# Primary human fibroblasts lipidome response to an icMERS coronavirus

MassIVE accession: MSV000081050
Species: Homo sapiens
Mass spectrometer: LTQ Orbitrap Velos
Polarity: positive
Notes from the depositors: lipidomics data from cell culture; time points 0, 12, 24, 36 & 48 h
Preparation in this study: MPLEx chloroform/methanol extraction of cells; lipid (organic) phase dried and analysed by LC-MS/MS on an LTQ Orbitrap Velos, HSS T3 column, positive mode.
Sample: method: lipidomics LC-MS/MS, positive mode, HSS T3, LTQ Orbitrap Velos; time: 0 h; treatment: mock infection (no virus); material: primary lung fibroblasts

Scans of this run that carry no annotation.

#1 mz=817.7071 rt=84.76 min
183.996 100
184.967 29
186.090 13
758.745 6
799.861 32
800.985 5

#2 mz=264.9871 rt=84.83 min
221.993 8
222.977 100
223.978 64
224.979 27
264.987 71

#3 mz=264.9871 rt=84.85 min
97.090 5
112.022 5
113.093 7
124.011 5
132.119 100
133.166 81
134.088 17
137.114 8
139.028 7
147.119 9
151.102 11
163.114 5
164.188 5
166.184 10
167.116 14
172.940 10
177.204 7
179.960 17
181.120 15
191.139 8
204.177 6
205.141 20
206.123 22
207.001 25
218.992 13
221.988 16
223.137 16
237.155 12
246.176 11
247.253 95
248.149 33
263.204 4

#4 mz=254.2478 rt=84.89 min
99.972 69
137.091 4
155.170 16
157.087 8
164.161 16
168.163 11
169.123 10
173.058 5
180.090 11
193.250 9
194.149 50
195.219 24
208.255 28
209.215 7
210.127 7
212.046 18
213.018 5
219.177 5
220.269 5
226.079 14
236.173 100
237.182 20

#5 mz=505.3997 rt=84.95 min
227.061 6
282.154 5
283.241 7
292.057 7
340.993 5
357.249 4
389.481 8
393.960 10
395.278 7
406.436 8
417.247 12
419.351 11
423.194 6
439.486 7
443.768 8
445.289 28
446.443 9
447.346 17
448.363 6
455.497 7
463.362 8
469.502 11
470.416 12
487.482 100
488.462 15
493.259 4
495.814 5
497.230 16

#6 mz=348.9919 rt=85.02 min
86.103 5
108.083 5
129.044 5
146.993 5
179.055 12
187.078 5
195.137 5
214.932 4
265.182 6
278.178 5
289.201 24
290.787 15
304.212 5
307.220 12
308.184 4
312.383 7
313.304 12
331.159 100
332.198 8

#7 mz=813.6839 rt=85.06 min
183.977 100
630.750 4
728.307 5
753.737 12
754.691 13
755.528 8
795.765 32

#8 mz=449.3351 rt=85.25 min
99.107 12
100.128 5
141.089 32
142.103 36
143.096 12
149.054 18
151.170 5
166.995 7
175.164 6
179.149 9
251.044 6
289.345 27
290.213 44
291.202 57
305.279 5
307.286 6
308.297 7
329.291 4
360.151 5
364.289 6
365.334 7
368.052 6
381.269 4
389.343 32
390.117 5
391.283 34
403.301 7
406.204 7
407.110 9
408.090 7
413.320 8
414.116 5
430.156 6
431.439 100
432.440 24
433.152 6

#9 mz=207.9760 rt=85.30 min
206.975 4
207.107 1
207.147 1
207.166 1
207.182 4
207.198 4
207.976 25
208.096 3
208.135 2
208.170 46
208.206 100
208.238 1
208.245 1
208.255 1

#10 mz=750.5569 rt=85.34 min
115.029 6
184.073 100
185.077 24
203.967 5
218.933 5
253.768 5
257.275 5
264.034 6
288.732 6
305.271 5
341.882 5
387.967 6
457.445 6
626.589 15
726.238 6

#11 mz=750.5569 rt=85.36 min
183.900 60
186.088 6
357.254 5
364.254 10
387.324 15
390.312 46
421.311 5
498.196 5
507.503 7
522.476 6
523.702 12
524.667 13
549.954 6
552.522 5
604.613 7
605.663 12
616.768 5
622.527 5
626.669 100
627.607 13
637.414 5
650.560 9
657.070 6
663.387 9
665.375 9
677.611 6
690.752 16
691.692 6
692.596 6
705.032 6
706.401 14
714.696 5
715.887 9
716.936 6
732.656 18
733.596 42

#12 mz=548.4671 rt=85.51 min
163.162 5
173.004 5
238.147 5
294.230 6
305.273 10
306.185 20
313.382 12
322.239 8
323.368 6
324.302 11
338.160 8
380.225 5
404.336 5
417.496 7
437.125 5
447.136 7
460.483 11
463.249 14
466.406 5
471.418 10
473.950 6
474.700 21
475.454 92
488.406 35
489.450 62
490.351 28
491.209 9
494.836 6
506.686 5
512.426 17
513.444 16
530.430 92
531.548 100
532.519 6
539.877 28
540.491 13

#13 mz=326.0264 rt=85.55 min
265.146 8
266.002 100
266.976 37
268.134 6
308.353 15
309.304 9

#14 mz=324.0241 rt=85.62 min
163.999 5
165.197 4
178.058 9
178.984 11
180.009 12
226.222 4
239.173 5
249.297 5
263.224 4
264.087 98
265.058 100
266.013 27
268.222 14
281.286 7
282.218 6
283.101 6
288.285 10
305.340 27
306.249 51
307.121 23
308.220 4

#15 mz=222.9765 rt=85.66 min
113.104 9
121.036 5
135.081 4
138.157 6
139.143 6
149.120 4
150.037 7
151.116 5
163.099 15
164.147 5
165.197 7
167.130 4
177.137 13
179.036 9
181.224 8
181.993 58
185.116 6
187.198 19
205.151 100

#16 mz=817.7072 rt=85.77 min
183.991 100
184.978 15
186.040 6
758.687 5
759.629 4
799.909 29

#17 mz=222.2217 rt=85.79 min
120.011 1
138.021 1
161.929 1
162.058 1
162.925 4
164.957 10
180.068 2
204.139 1
222.221 100

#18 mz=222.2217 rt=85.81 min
70.952 5
100.132 6
148.155 11
150.840 20
162.040 39
163.020 54
163.986 11
165.018 12
166.094 24
180.230 51
181.058 31
182.055 20
184.874 14
204.182 100
205.181 21
207.021 47

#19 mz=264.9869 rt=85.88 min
221.993 7
222.977 100
223.978 67
224.979 25
264.987 71

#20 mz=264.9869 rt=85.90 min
93.083 6
95.105 7
104.909 5
113.135 8
123.115 4
127.143 6
132.127 86
133.149 100
134.126 12
135.104 10
137.025 10
149.184 9
151.132 14
153.100 7
166.107 12
168.045 5
177.113 16
179.096 8
181.051 22
187.159 8
190.149 5
204.223 9
205.147 21
206.050 6
207.154 16
208.003 6
209.195 5
221.045 14
224.125 8
229.284 10
237.215 18
248.264 25

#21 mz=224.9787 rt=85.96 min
123.060 8
126.146 4
140.070 4
154.909 6
163.144 5
165.178 29
179.083 100
182.107 5
183.145 16
184.085 9
189.163 5
193.200 5
197.036 24
207.148 89
208.221 7

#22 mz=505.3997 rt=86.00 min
151.186 6
179.118 6
227.197 7
275.117 6
333.344 5
349.252 5
351.381 4
360.198 5
370.703 5
371.323 5
379.339 5
388.184 5
399.067 6
411.257 7
417.464 13
419.876 11
420.851 5
431.393 6
441.738 7
445.373 15
446.917 20
448.355 5
463.428 5
469.424 5
477.467 6
487.549 100
488.686 23
497.076 26

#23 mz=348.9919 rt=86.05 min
136.964 36
272.243 33
288.983 100
316.034 36

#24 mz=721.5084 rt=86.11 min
184.044 56
288.201 12
343.102 14
349.215 8
353.327 21
356.795 11
441.729 9
443.336 10
465.368 24
472.440 9
477.151 25
481.450 12
491.389 10
497.461 9
561.633 14
576.330 11
583.266 8
590.813 9
595.620 10
597.650 10
600.794 11
603.651 8
607.738 12
614.572 13
636.643 18
639.441 10
640.624 9
647.942 36
661.710 66
662.511 17
663.723 19
677.189 11
679.461 19
703.620 100
704.816 43
705.599 17

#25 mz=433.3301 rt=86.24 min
98.984 100
149.023 47
208.953 19
210.950 26

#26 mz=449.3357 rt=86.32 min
85.079 17
86.051 10
99.095 8
141.142 44
142.166 57
143.113 6
150.103 6
178.126 6
179.023 8
277.204 5
289.008 20
290.260 86
291.234 74
307.257 10
308.260 34
309.293 50
322.382 8
337.409 6
344.027 6
361.297 8
364.050 10
365.329 6
376.395 12
386.413 6
389.254 19
390.208 9
391.284 35
392.377 9
405.209 6
406.296 5
413.438 10
418.894 6
431.439 100
432.450 38
433.251 15
440.665 5

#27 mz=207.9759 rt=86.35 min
206.975 3
207.111 1
207.148 1
207.164 1
207.182 4
207.198 4
207.976 22
208.074 1
208.096 3
208.121 1
208.135 2
208.169 46
208.206 100
208.237 1
208.246 1
208.255 1
208.264 1

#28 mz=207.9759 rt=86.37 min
83.069 10
95.120 21
128.158 8
132.096 20
147.888 6
152.044 12
162.987 17
164.088 25
165.032 24
166.115 100
179.181 11
180.082 12
190.116 59
191.146 26
192.930 17

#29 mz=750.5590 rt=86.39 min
103.968 5
110.912 5
149.918 5
152.963 6
184.073 100
185.077 28
187.916 5
399.003 5
464.962 6
471.831 6
496.595 5
626.586 15
627.813 5
643.062 6

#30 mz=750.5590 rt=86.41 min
184.115 58
185.137 13
186.130 11
249.833 12
323.140 9
347.264 14
350.214 10
361.407 19
364.379 85
387.151 22
390.456 70
423.414 12
479.555 17
491.570 13
507.686 11
591.898 10
606.841 9
626.666 100
627.741 15
644.688 11
648.780 15
663.693 35
664.994 12
666.022 11
666.961 18
690.504 56
692.740 23
706.859 16
707.586 24
709.086 21
715.799 36
716.786 17
732.760 63
733.776 59
736.529 17
741.039 18

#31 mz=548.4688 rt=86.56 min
179.092 7
261.051 9
264.211 6
293.138 4
306.325 7
365.820 7
375.309 18
403.382 5
409.288 9
418.306 5
433.343 6
437.245 6
446.412 6
447.121 6
454.514 5
460.013 7
463.185 9
464.212 5
470.392 7
475.370 100
476.170 7
480.012 8
487.683 13
488.517 14
489.365 51
490.390 28
491.552 5
503.383 7
512.535 5
513.627 13
525.856 5
530.486 99
531.478 78
532.481 7
539.943 33
540.575 5

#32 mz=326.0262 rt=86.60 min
226.219 6
265.091 6
266.007 100
267.015 47
307.208 8
308.279 18
309.222 6

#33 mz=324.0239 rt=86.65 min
222.977 18
264.003 45
264.987 100

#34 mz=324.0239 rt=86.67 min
137.045 7
179.087 15
180.031 8
191.188 5
192.097 6
209.101 5
210.252 6
239.155 6
264.075 100
264.982 96
265.995 24
282.173 13
288.286 8
290.307 4
305.324 22
306.340 40
307.314 20

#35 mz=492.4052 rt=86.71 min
189.185 9
222.049 7
238.217 6
251.270 8
270.227 10
287.188 4
309.159 5
325.341 9
407.134 17
414.425 7
419.187 5
432.282 21
433.367 13
434.341 16
435.320 13
446.353 7
447.354 100
449.155 9
457.461 11
473.821 8
474.475 67
475.464 45
483.737 12
485.167 5
490.366 8

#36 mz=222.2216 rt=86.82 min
56.020 8
110.072 36
124.952 11
161.162 7
162.063 100
162.962 39
164.162 34
175.985 10
178.118 36
180.171 81
181.056 32
182.026 23
184.018 15
187.122 8
194.056 8
195.223 18
204.213 87
205.170 84
207.209 56

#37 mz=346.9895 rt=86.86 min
97.094 8
106.084 8
135.048 5
146.067 5
161.006 7
173.077 5
189.097 22
195.107 13
202.249 5
207.036 5
233.225 53
235.285 13
237.231 8
243.262 14
245.154 7
249.223 6
255.038 8
259.225 27
261.777 10
262.855 16
285.276 23
286.355 20
287.244 19
289.022 31
303.025 4
304.157 12
305.149 35
306.045 8
320.254 8
324.147 19
329.357 100
330.342 25
332.326 12
345.187 11

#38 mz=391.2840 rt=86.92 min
71.024 12
113.041 29
148.972 95
166.972 24
261.171 14
279.103 100

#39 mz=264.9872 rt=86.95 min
221.993 8
222.977 100
223.978 64
224.979 26
264.987 72

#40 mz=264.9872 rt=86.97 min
113.110 5
121.015 4
131.978 49
133.010 31
134.082 14
135.098 5
147.011 8
149.083 9
163.101 8
165.110 4
167.105 6
177.186 8
179.207 4
181.111 5
187.203 5
191.227 10
204.109 7
207.027 12
209.188 7
219.263 8
221.232 8
222.144 9
222.962 6
229.139 6
237.186 8
246.184 6
247.267 100
248.131 8
